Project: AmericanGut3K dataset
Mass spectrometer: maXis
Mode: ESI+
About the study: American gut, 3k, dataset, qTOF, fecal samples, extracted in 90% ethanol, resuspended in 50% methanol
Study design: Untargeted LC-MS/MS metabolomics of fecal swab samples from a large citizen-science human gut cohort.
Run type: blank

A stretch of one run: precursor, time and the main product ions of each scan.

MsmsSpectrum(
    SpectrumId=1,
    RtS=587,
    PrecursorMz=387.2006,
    mz=[83.051, 243.121, 274.174, 309.230, 318.208, 341.195, 385.181, 385.256, 385.287, 387.199],
    rel_int=[4, 5, 5, 4, 5, 12, 5, 32, 18, 100]
)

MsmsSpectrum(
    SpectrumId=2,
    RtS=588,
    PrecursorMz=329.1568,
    mz=[81.032, 90.975, 125.073, 135.003, 219.096, 283.155, 283.230, 289.187, 295.228, 329.155],
    rel_int=[6, 6, 6, 5, 6, 8, 7, 7, 6, 100]
)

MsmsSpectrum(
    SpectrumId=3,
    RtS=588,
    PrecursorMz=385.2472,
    mz=[82.947, 87.044, 125.094, 139.974, 153.056, 176.895, 217.088, 341.201, 383.275, 383.435],
    rel_int=[16, 23, 14, 12, 12, 18, 14, 24, 100, 14]
)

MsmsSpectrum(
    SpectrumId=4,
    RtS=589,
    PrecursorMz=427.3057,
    mz=[90.976, 123.040, 216.067, 251.205, 338.330, 343.215, 358.820, 366.947, 411.125, 427.302],
    rel_int=[8, 3, 3, 3, 3, 3, 3, 3, 6, 100]
)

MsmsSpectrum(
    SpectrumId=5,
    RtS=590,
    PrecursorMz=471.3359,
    mz=[80.948, 127.145, 146.913, 147.003, 185.112, 275.171, 286.058, 307.066, 469.232, 469.384],
    rel_int=[81, 70, 68, 73, 92, 100, 81, 73, 84, 89]
)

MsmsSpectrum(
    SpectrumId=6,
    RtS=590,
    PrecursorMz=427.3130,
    mz=[125.128, 226.947, 289.132, 298.167, 333.155, 367.191, 369.219, 409.486, 420.208, 425.292],
    rel_int=[47, 47, 83, 58, 42, 54, 44, 54, 39, 100]
)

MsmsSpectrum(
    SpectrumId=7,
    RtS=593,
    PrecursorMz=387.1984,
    mz=[183.066, 221.139, 319.280, 325.082, 341.192, 345.002, 385.221, 385.257, 385.292, 387.202],
    rel_int=[4, 5, 5, 5, 12, 6, 7, 29, 21, 100]
)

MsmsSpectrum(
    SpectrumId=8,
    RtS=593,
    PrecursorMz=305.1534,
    mz=[164.060, 169.050, 190.014, 226.878, 303.108, 303.146, 303.309],
    rel_int=[19, 20, 14, 27, 23, 100, 19]
)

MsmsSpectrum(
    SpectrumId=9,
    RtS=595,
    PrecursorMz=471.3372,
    mz=[199.091, 234.083, 260.949, 305.139, 344.803, 366.961, 411.221, 453.187, 469.395, 469.425],
    rel_int=[66, 57, 53, 55, 89, 64, 89, 55, 98, 100]
)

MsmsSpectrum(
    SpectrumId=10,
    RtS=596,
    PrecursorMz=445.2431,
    mz=[107.964, 184.986, 216.935, 223.054, 227.213, 341.191, 399.233, 442.287, 443.331, 445.241],
    rel_int=[5, 4, 4, 4, 4, 4, 10, 5, 15, 100]
)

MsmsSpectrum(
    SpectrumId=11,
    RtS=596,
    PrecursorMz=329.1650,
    mz=[90.978, 122.927, 164.922, 177.041, 186.912, 229.105, 283.145, 284.157, 285.224, 305.690],
    rel_int=[91, 69, 86, 69, 100, 69, 100, 80, 71, 83]
)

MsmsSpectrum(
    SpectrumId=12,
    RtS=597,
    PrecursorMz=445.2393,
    mz=[158.965, 226.949, 277.070, 320.352, 321.149, 341.195, 399.236, 443.298, 443.334, 445.240],
    rel_int=[4, 4, 5, 4, 4, 5, 14, 16, 12, 100]
)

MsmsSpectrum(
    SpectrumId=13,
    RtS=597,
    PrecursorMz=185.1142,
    mz=[117.981, 118.981, 127.970, 142.160, 143.960, 162.992, 163.987, 179.983, 185.115],
    rel_int=[7, 4, 3, 5, 13, 11, 5, 3, 100]
)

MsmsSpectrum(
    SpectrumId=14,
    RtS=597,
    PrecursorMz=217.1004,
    mz=[80.947, 148.084, 150.975, 163.124, 193.005, 194.999, 200.126, 203.015, 217.104],
    rel_int=[22, 6, 5, 7, 23, 6, 6, 6, 100]
)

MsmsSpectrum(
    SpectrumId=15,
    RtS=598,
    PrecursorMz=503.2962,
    mz=[123.113, 233.082, 278.915, 285.181, 437.189, 457.272, 478.323, 500.252, 500.330, 501.340],
    rel_int=[27, 27, 24, 23, 35, 100, 25, 26, 23, 28]
)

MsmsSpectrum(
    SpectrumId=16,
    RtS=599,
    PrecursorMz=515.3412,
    mz=[283.896, 371.166, 396.786, 429.308, 451.007, 470.952, 486.269, 513.196, 513.240, 513.314],
    rel_int=[70, 61, 61, 61, 72, 57, 100, 70, 81, 87]
)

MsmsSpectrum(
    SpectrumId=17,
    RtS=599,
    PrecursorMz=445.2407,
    mz=[125.058, 269.042, 286.215, 375.945, 399.234, 443.010, 443.244, 443.297, 443.339, 445.243],
    rel_int=[5, 5, 7, 6, 16, 6, 6, 14, 34, 100]
)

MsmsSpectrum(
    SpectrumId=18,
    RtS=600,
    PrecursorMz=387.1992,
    mz=[85.029, 137.961, 184.893, 191.066, 219.023, 283.166, 341.191, 342.200, 385.259, 387.200],
    rel_int=[3, 4, 5, 6, 3, 3, 5, 6, 31, 100]
)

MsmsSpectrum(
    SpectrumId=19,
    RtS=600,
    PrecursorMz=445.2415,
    mz=[190.901, 328.982, 359.217, 360.031, 399.238, 400.238, 443.227, 443.301, 443.336, 445.240],
    rel_int=[7, 7, 5, 6, 10, 7, 8, 18, 17, 100]
)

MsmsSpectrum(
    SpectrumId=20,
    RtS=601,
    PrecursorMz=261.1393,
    mz=[80.946, 90.980, 131.041, 180.869, 187.880, 200.066, 243.052, 245.100, 259.115],
    rel_int=[43, 100, 40, 62, 62, 48, 64, 62, 62]
)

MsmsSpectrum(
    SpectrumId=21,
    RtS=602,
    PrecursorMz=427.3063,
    mz=[87.044, 89.061, 106.914, 133.047, 144.111, 146.811, 231.058, 259.131, 377.136, 427.302],
    rel_int=[4, 5, 4, 4, 4, 6, 5, 4, 5, 100]
)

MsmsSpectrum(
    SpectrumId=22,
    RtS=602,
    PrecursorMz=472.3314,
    mz=[153.058, 176.068, 191.182, 213.985, 226.954, 230.960, 287.031, 333.193, 411.108, 472.334],
    rel_int=[18, 25, 20, 16, 27, 21, 18, 22, 17, 100]
)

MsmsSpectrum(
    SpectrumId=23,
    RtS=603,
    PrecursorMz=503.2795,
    mz=[133.082, 193.094, 242.849, 414.022, 437.158, 454.211, 457.284, 501.296, 501.383, 503.284],
    rel_int=[3, 3, 3, 3, 4, 4, 10, 5, 4, 100]
)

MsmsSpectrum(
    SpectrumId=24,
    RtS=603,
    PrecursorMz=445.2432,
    mz=[139.110, 176.064, 298.971, 299.167, 311.007, 399.241, 400.240, 443.298, 443.334, 445.240],
    rel_int=[4, 3, 3, 3, 3, 4, 5, 9, 23, 100]
)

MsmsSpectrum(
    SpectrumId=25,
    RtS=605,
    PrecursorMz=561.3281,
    mz=[80.945, 375.990, 457.275, 469.311, 516.325, 559.291, 559.382, 559.517, 559.779, 561.329],
    rel_int=[6, 8, 6, 13, 10, 9, 69, 43, 7, 100]
)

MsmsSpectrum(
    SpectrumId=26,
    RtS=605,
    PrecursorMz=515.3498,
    mz=[158.959, 166.093, 176.066, 180.957, 234.247, 273.145, 291.890, 512.511, 513.385, 515.357],
    rel_int=[8, 5, 5, 5, 5, 6, 5, 6, 9, 100]
)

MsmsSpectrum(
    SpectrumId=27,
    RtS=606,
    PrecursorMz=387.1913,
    mz=[85.099, 146.982, 148.933, 189.011, 325.064, 341.166, 341.195, 362.345, 385.211, 385.258],
    rel_int=[10, 10, 11, 9, 9, 9, 28, 11, 13, 100]
)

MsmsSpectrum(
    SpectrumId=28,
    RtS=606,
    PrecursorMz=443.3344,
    mz=[80.948, 155.101, 273.071, 346.898, 373.961, 395.030, 399.231, 404.982, 441.241, 443.333],
    rel_int=[9, 9, 11, 10, 11, 12, 40, 18, 12, 100]
)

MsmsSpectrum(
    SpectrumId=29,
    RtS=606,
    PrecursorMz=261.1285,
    mz=[90.976, 203.037, 242.172, 259.151, 261.131],
    rel_int=[10, 6, 6, 4, 100]
)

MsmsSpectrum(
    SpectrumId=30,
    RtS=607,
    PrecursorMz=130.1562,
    mz=[85.041, 90.938, 121.965, 130.157],
    rel_int=[5, 4, 100, 29]
)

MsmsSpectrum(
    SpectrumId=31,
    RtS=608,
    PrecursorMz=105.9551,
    mz=[106.088],
    rel_int=[100]
)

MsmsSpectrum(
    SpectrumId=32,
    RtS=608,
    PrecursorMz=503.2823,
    mz=[80.949, 180.093, 248.917, 296.193, 316.848, 368.280, 457.271, 501.268, 501.347, 503.281],
    rel_int=[12, 7, 6, 6, 5, 7, 8, 7, 6, 100]
)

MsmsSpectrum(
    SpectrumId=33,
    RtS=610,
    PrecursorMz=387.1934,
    mz=[171.116, 216.137, 227.094, 328.168, 341.190, 357.264, 383.327, 385.180, 385.257, 385.294],
    rel_int=[9, 10, 9, 9, 11, 11, 10, 12, 100, 50]
)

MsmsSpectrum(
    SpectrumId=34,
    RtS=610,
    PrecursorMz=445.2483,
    mz=[85.102, 87.045, 111.115, 185.987, 387.245, 399.236, 400.242, 443.259, 443.298, 443.328],
    rel_int=[13, 11, 12, 12, 11, 61, 11, 22, 71, 100]
)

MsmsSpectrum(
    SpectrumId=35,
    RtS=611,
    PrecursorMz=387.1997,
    mz=[80.947, 230.169, 252.973, 320.967, 341.194, 342.924, 371.221, 385.262, 385.289, 387.197],
    rel_int=[8, 4, 6, 6, 10, 4, 6, 15, 15, 100]
)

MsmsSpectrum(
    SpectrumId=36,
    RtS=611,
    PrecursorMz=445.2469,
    mz=[135.009, 168.893, 217.123, 397.175, 399.232, 412.066, 442.320, 443.273, 443.316, 443.340],
    rel_int=[38, 28, 25, 25, 100, 34, 29, 53, 70, 94]
)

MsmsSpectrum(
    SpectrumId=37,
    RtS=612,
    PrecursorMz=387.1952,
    mz=[132.980, 133.978, 199.020, 254.039, 260.992, 283.148, 341.204, 385.255, 385.298, 387.197],
    rel_int=[5, 4, 4, 6, 4, 5, 12, 20, 11, 100]
)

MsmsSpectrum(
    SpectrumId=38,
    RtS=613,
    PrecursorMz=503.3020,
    mz=[218.979, 271.111, 294.969, 297.006, 313.125, 341.216, 357.198, 457.278, 501.336, 501.405],
    rel_int=[29, 31, 32, 28, 36, 45, 30, 100, 51, 29]
)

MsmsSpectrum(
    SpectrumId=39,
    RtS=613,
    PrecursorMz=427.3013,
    mz=[88.998, 109.975, 114.130, 239.889, 358.999, 367.131, 374.137, 377.392, 425.291, 427.303],
    rel_int=[5, 6, 6, 7, 8, 5, 6, 5, 7, 100]
)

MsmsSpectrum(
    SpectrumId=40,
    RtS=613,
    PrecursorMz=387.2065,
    mz=[90.979, 155.074, 163.100, 216.923, 304.976, 319.228, 341.190, 385.254, 385.292, 387.201],
    rel_int=[5, 9, 6, 11, 8, 6, 32, 75, 13, 100]
)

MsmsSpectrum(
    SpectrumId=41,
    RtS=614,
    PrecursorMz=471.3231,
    mz=[158.970, 163.077, 211.881, 226.953, 251.032, 257.094, 264.004, 363.264, 469.265, 471.329],
    rel_int=[7, 5, 4, 5, 4, 4, 4, 5, 5, 100]
)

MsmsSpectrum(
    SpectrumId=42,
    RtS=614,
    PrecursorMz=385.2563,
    mz=[114.099, 216.921, 250.970, 251.180, 283.152, 319.008, 319.790, 341.194, 383.213, 383.286],
    rel_int=[34, 27, 26, 25, 26, 39, 27, 55, 27, 100]
)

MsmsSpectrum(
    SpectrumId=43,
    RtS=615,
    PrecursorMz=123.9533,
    mz=[121.966],
    rel_int=[100]
)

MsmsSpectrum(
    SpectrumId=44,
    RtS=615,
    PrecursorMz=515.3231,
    mz=[82.944, 101.064, 171.090, 290.971, 302.290, 315.126, 329.023, 380.994, 441.798, 513.379],
    rel_int=[48, 48, 41, 46, 48, 65, 46, 51, 44, 100]
)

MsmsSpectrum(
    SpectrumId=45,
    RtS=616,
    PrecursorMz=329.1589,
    mz=[80.949, 90.975, 149.134, 158.966, 193.050, 207.120, 283.154, 285.181, 286.957, 329.158],
    rel_int=[10, 18, 11, 9, 21, 10, 34, 13, 14, 100]
)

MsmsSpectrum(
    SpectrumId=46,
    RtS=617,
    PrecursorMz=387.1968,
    mz=[87.044, 113.059, 191.054, 218.915, 305.976, 341.194, 342.195, 344.200, 385.258, 387.198],
    rel_int=[8, 3, 4, 3, 4, 14, 3, 4, 28, 100]
)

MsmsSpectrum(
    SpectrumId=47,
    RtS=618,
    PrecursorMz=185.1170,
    mz=[107.086, 117.976, 121.971, 127.976, 142.158, 144.981, 147.122, 163.975, 172.987, 185.114],
    rel_int=[7, 6, 5, 6, 17, 5, 6, 6, 8, 100]
)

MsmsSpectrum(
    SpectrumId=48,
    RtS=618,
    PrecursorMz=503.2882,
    mz=[337.213, 387.073, 433.020, 437.189, 443.292, 457.276, 458.272, 501.339, 501.378, 503.282],
    rel_int=[4, 3, 5, 4, 3, 5, 6, 13, 6, 100]
)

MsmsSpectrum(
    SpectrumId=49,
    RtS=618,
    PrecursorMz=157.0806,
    mz=[90.975, 135.977, 139.107, 157.084],
    rel_int=[9, 20, 10, 100]
)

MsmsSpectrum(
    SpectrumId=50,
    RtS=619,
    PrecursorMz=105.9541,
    mz=[105.951],
    rel_int=[100]
)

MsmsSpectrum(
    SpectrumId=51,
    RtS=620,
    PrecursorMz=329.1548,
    mz=[90.977, 195.114, 207.038, 243.032, 243.110, 286.990, 287.085, 312.320, 327.151, 329.157],
    rel_int=[13, 7, 7, 8, 8, 6, 7, 8, 10, 100]
)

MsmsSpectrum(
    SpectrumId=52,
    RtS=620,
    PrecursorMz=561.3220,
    mz=[226.127, 243.064, 282.280, 310.309, 457.288, 476.984, 559.383, 559.517, 559.795, 561.323],
    rel_int=[6, 6, 6, 8, 5, 5, 62, 57, 6, 100]
)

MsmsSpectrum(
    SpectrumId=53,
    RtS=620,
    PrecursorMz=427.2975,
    mz=[94.130, 161.016, 209.997, 259.002, 337.167, 362.994, 407.001, 425.287, 425.349, 427.304],
    rel_int=[5, 5, 5, 4, 5, 4, 5, 10, 6, 100]
)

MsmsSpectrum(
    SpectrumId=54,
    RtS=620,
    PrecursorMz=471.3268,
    mz=[90.976, 195.061, 218.940, 226.951, 269.965, 285.981, 295.030, 317.988, 426.994, 471.331],
    rel_int=[12, 11, 10, 19, 8, 13, 10, 8, 9, 100]
)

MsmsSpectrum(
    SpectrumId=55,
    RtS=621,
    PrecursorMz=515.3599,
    mz=[241.039, 265.166, 287.158, 310.182, 352.811, 366.106, 444.982, 454.983, 467.147, 515.353],
    rel_int=[9, 6, 7, 6, 8, 6, 6, 7, 6, 100]
)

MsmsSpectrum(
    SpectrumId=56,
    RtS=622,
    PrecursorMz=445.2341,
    mz=[80.947, 174.951, 211.099, 226.916, 263.199, 310.927, 369.165, 399.233, 443.226, 443.332],
    rel_int=[18, 23, 19, 24, 23, 18, 24, 95, 19, 100]
)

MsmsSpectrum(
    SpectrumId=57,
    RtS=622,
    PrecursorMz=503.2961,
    mz=[95.009, 133.997, 184.978, 399.133, 399.239, 437.240, 457.279, 464.974, 468.327, 501.340],
    rel_int=[31, 25, 25, 49, 50, 34, 87, 28, 29, 100]
)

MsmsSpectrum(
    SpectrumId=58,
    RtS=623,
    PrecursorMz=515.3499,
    mz=[107.068, 179.014, 230.243, 245.124, 273.010, 313.173, 349.823, 450.109, 471.325, 515.356],
    rel_int=[4, 5, 3, 5, 3, 5, 3, 4, 4, 100]
)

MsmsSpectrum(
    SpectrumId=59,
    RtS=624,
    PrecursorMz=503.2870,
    mz=[140.072, 343.145, 437.195, 457.280, 459.925, 500.380, 501.001, 501.326, 501.377, 503.285],
    rel_int=[3, 4, 4, 12, 4, 3, 3, 7, 11, 100]
)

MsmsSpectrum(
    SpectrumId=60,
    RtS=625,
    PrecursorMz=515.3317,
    mz=[105.043, 140.976, 173.057, 217.984, 323.082, 379.112, 398.269, 447.002, 512.401, 513.383],
    rel_int=[71, 76, 74, 74, 71, 79, 82, 87, 76, 100]
)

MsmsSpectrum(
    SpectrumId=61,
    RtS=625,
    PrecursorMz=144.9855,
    mz=[121.966, 123.964, 131.962, 144.982],
    rel_int=[100, 3, 52, 34]
)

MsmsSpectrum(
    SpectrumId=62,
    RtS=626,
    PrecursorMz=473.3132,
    mz=[90.977, 149.022, 171.100, 179.093, 191.000, 213.001, 226.951, 354.746, 471.326, 473.315],
    rel_int=[8, 5, 5, 6, 5, 6, 5, 6, 100, 34]
)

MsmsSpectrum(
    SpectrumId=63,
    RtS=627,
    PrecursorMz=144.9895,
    mz=[121.966, 131.962],
    rel_int=[100, 54]
)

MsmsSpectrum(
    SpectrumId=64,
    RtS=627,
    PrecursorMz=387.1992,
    mz=[131.070, 145.969, 273.143, 283.153, 319.189, 320.009, 341.196, 371.240, 385.257, 387.199],
    rel_int=[3, 3, 3, 4, 3, 4, 10, 4, 34, 100]
)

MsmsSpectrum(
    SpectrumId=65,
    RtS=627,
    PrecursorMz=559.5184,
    mz=[87.043, 198.984, 226.948, 261.169, 289.140, 405.083, 457.277, 491.018, 492.978, 559.521],
    rel_int=[18, 5, 8, 4, 4, 6, 5, 5, 8, 100]
)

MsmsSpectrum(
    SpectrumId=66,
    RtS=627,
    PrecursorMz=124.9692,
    mz=[82.938, 100.951, 105.951, 116.969, 121.125, 124.966],
    rel_int=[31, 16, 17, 18, 19, 100]
)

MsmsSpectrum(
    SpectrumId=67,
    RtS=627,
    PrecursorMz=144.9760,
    mz=[121.966, 123.965, 131.962],
    rel_int=[100, 3, 57]
)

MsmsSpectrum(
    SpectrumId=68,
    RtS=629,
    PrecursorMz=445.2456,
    mz=[107.968, 158.964, 204.985, 241.942, 248.987, 268.999, 384.961, 399.239, 443.317, 445.241],
    rel_int=[3, 3, 4, 5, 3, 4, 4, 20, 19, 100]
)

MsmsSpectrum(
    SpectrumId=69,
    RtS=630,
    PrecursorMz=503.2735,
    mz=[184.893, 189.166, 190.971, 243.938, 289.151, 301.145, 399.231, 457.294, 458.273, 498.787],
    rel_int=[57, 57, 59, 53, 62, 78, 60, 100, 67, 67]
)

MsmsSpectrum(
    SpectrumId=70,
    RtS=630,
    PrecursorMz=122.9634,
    mz=[80.939, 98.950, 103.956, 105.955],
    rel_int=[24, 50, 100, 64]
)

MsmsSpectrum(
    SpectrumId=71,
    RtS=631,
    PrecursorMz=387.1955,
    mz=[133.085, 223.062, 223.094, 252.960, 283.153, 341.195, 385.169, 385.202, 385.259, 387.197],
    rel_int=[4, 4, 4, 4, 5, 6, 9, 6, 43, 100]
)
